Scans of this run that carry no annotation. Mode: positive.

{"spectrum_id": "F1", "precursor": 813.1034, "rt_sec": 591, "masses": [87.047, 99.082, 115.077, 117.094, 157.107, 157.124, 175.137, 186.128, 215.149, 233.179, 244.170, 273.192, 291.224, 313.205, 331.217, 387.245, 389.259, 390.261, 445.285, 447.300, 448.307, 503.331, 505.345, 506.350, 561.371, 563.388, 564.397, 621.431, 622.435, 679.475, 680.478, 737.516, 738.518, 793.546, 795.561, 796.567], "heights": [222, 276, 329, 992, 507, 318, 660, 487, 246, 402, 247, 238, 169, 254, 276, 114, 748, 171, 136, 1000, 239, 137, 884, 299, 139, 889, 206, 853, 353, 699, 287, 576, 231, 124, 425, 174]}

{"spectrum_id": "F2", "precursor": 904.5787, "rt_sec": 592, "masses": [89.062, 99.047, 113.062, 117.092, 133.088, 144.081, 149.100, 157.091, 166.094, 172.076, 177.115, 188.108, 201.115, 210.121, 232.133, 238.115, 249.116, 273.118, 293.143, 422.298, 439.410, 513.402, 514.408, 557.360, 557.435, 558.436, 559.431, 601.461, 816.083, 816.576, 817.080, 877.522, 894.586, 902.101, 902.603, 904.578], "heights": [64, 31, 19, 21, 66, 111, 91, 14, 118, 14, 62, 78, 16, 58, 34, 17, 59, 28, 50, 15, 18, 118, 43, 14, 140, 53, 14, 17, 19, 41, 39, 16, 13, 83, 82, 1000]}

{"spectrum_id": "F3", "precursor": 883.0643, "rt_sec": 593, "masses": [87.047, 89.062, 99.046, 133.089, 144.081, 145.052, 149.099, 150.102, 163.116, 165.092, 166.094, 175.104, 177.114, 178.117, 188.108, 210.114, 221.143, 232.134, 249.118, 254.151, 293.145, 294.145, 466.321, 513.404, 514.409, 557.432, 558.437, 559.439, 801.575, 815.584, 839.535, 875.496, 880.083, 880.589, 881.091, 883.065], "heights": [18, 85, 34, 99, 101, 24, 162, 24, 30, 28, 88, 26, 43, 19, 73, 19, 31, 36, 46, 29, 81, 18, 20, 128, 49, 149, 69, 23, 17, 27, 20, 20, 58, 92, 59, 1000]}

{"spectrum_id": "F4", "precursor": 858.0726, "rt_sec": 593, "masses": [87.046, 89.063, 99.045, 113.064, 117.092, 124.084, 133.090, 144.080, 146.095, 149.100, 150.104, 163.118, 165.094, 166.094, 175.100, 177.115, 188.107, 210.122, 221.143, 232.136, 233.108, 247.101, 249.118, 250.119, 254.151, 273.118, 276.165, 293.147, 439.400, 513.404, 514.408, 557.433, 558.434, 559.436, 789.458, 858.072], "heights": [89, 591, 271, 93, 82, 99, 979, 571, 80, 980, 163, 92, 107, 867, 109, 611, 472, 270, 241, 126, 86, 105, 432, 81, 133, 123, 80, 470, 86, 878, 356, 1000, 427, 88, 98, 425]}

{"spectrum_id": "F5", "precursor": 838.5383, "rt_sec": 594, "masses": [89.062, 99.046, 117.093, 133.089, 134.091, 144.081, 149.099, 150.103, 163.115, 166.094, 177.115, 188.108, 210.121, 221.143, 232.134, 247.101, 249.118, 254.147, 273.120, 276.163, 293.145, 294.147, 413.389, 513.406, 514.409, 515.413, 557.433, 558.438, 559.440, 745.436, 789.459, 828.050, 833.486, 836.059, 836.560, 838.537], "heights": [37, 29, 12, 87, 11, 86, 122, 23, 13, 92, 65, 70, 48, 33, 31, 11, 51, 12, 13, 11, 55, 10, 14, 110, 38, 9, 127, 42, 9, 10, 11, 9, 11, 57, 45, 1000]}

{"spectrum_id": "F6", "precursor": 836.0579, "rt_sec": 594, "masses": [87.048, 89.062, 99.046, 117.094, 124.083, 133.089, 144.080, 145.053, 149.099, 150.103, 155.104, 163.115, 166.094, 175.100, 177.117, 188.107, 199.132, 210.122, 221.142, 232.135, 249.118, 254.146, 265.168, 273.118, 293.145, 294.148, 389.259, 413.386, 513.404, 514.408, 557.432, 558.436, 559.437, 745.432, 833.494, 836.059], "heights": [78, 302, 191, 111, 77, 835, 487, 83, 1000, 98, 95, 82, 410, 104, 535, 369, 71, 155, 193, 173, 365, 110, 79, 98, 459, 77, 73, 72, 725, 276, 802, 334, 91, 82, 83, 334]}

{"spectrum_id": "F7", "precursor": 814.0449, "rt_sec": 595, "masses": [87.047, 89.063, 99.046, 115.078, 117.095, 133.089, 144.081, 149.099, 157.108, 157.126, 163.115, 166.094, 175.137, 177.116, 188.108, 210.121, 221.145, 232.136, 247.102, 249.118, 254.150, 276.161, 293.145, 389.260, 447.304, 505.345, 513.404, 514.409, 557.432, 558.436, 563.388, 621.431, 679.475, 737.520, 795.562, 814.049], "heights": [105, 362, 262, 129, 229, 877, 504, 1000, 112, 109, 121, 496, 148, 602, 417, 246, 271, 148, 181, 500, 145, 111, 547, 214, 246, 231, 905, 305, 906, 370, 247, 201, 197, 133, 105, 359]}

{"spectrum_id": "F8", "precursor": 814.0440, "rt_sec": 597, "masses": [87.047, 89.062, 99.047, 115.078, 117.094, 133.089, 144.080, 149.098, 157.126, 166.094, 175.136, 177.117, 186.130, 188.108, 210.123, 221.143, 232.134, 233.181, 247.101, 249.118, 293.145, 294.146, 389.260, 447.304, 505.345, 513.407, 514.409, 557.432, 558.438, 563.388, 621.429, 679.477, 680.484, 789.457, 795.562, 814.042], "heights": [124, 332, 346, 149, 279, 678, 537, 1000, 124, 625, 136, 586, 123, 366, 151, 230, 198, 149, 136, 435, 534, 122, 159, 179, 245, 747, 249, 918, 406, 204, 227, 153, 124, 150, 143, 370]}

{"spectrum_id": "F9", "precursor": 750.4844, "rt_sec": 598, "masses": [89.063, 99.046, 133.089, 144.080, 145.054, 149.100, 150.103, 163.115, 165.094, 166.094, 177.116, 188.108, 210.121, 221.142, 232.134, 247.100, 249.117, 250.120, 254.149, 283.181, 293.145, 294.148, 413.388, 513.406, 514.410, 557.433, 558.437, 653.330, 657.380, 699.400, 701.410, 743.418, 745.434, 748.002, 748.501, 750.482], "heights": [28, 24, 51, 64, 6, 115, 13, 11, 10, 59, 40, 40, 27, 18, 15, 11, 54, 7, 10, 8, 58, 10, 6, 59, 26, 61, 20, 7, 8, 7, 11, 8, 19, 12, 7, 1000]}

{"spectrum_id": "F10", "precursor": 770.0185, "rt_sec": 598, "masses": [89.063, 99.047, 133.089, 144.080, 145.053, 146.098, 149.099, 150.104, 163.116, 166.095, 175.099, 177.116, 178.119, 188.107, 199.131, 210.122, 221.142, 232.136, 247.101, 249.118, 250.123, 254.147, 273.117, 276.164, 283.178, 293.145, 294.148, 513.406, 514.410, 557.433, 558.437, 559.435, 701.414, 745.438, 770.023], "heights": [323, 248, 758, 546, 91, 64, 1000, 159, 159, 585, 116, 514, 67, 343, 76, 175, 135, 113, 104, 596, 78, 86, 114, 64, 73, 694, 149, 649, 234, 681, 286, 71, 127, 108, 128]}

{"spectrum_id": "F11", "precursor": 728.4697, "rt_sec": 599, "masses": [87.047, 89.062, 99.047, 108.088, 113.063, 117.094, 133.089, 144.081, 145.051, 149.099, 150.103, 163.116, 165.093, 166.094, 177.116, 188.107, 210.120, 221.143, 232.136, 247.102, 249.118, 250.121, 254.150, 283.182, 293.146, 294.146, 413.387, 513.405, 514.407, 557.433, 558.440, 613.356, 657.381, 699.391, 701.411, 728.469], "heights": [11, 34, 30, 7, 8, 8, 61, 48, 7, 115, 15, 11, 7, 43, 36, 32, 14, 18, 12, 12, 51, 8, 9, 7, 59, 8, 8, 54, 20, 50, 15, 7, 11, 10, 12, 1000]}

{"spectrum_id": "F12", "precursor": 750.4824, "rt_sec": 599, "masses": [89.063, 99.047, 111.120, 133.088, 144.081, 145.052, 149.100, 150.102, 163.116, 165.094, 166.095, 175.101, 175.135, 177.115, 188.108, 210.121, 221.141, 232.135, 247.102, 249.117, 254.149, 273.119, 289.143, 293.145, 294.148, 413.387, 513.406, 514.408, 557.431, 558.437, 613.353, 701.405, 745.440, 748.004, 748.508, 750.483], "heights": [33, 37, 7, 57, 68, 9, 104, 13, 14, 10, 59, 7, 7, 45, 42, 16, 16, 18, 10, 52, 7, 7, 8, 69, 10, 7, 69, 19, 50, 24, 7, 8, 15, 15, 11, 1000]}

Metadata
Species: Homo sapiens
Instrument: maXis
Preparation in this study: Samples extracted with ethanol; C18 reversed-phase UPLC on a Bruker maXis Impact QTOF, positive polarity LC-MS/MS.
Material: feces
Method: C18 RP-UPLC maXis Impact positive mode
Clinical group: healthy late preterm infant
Accession: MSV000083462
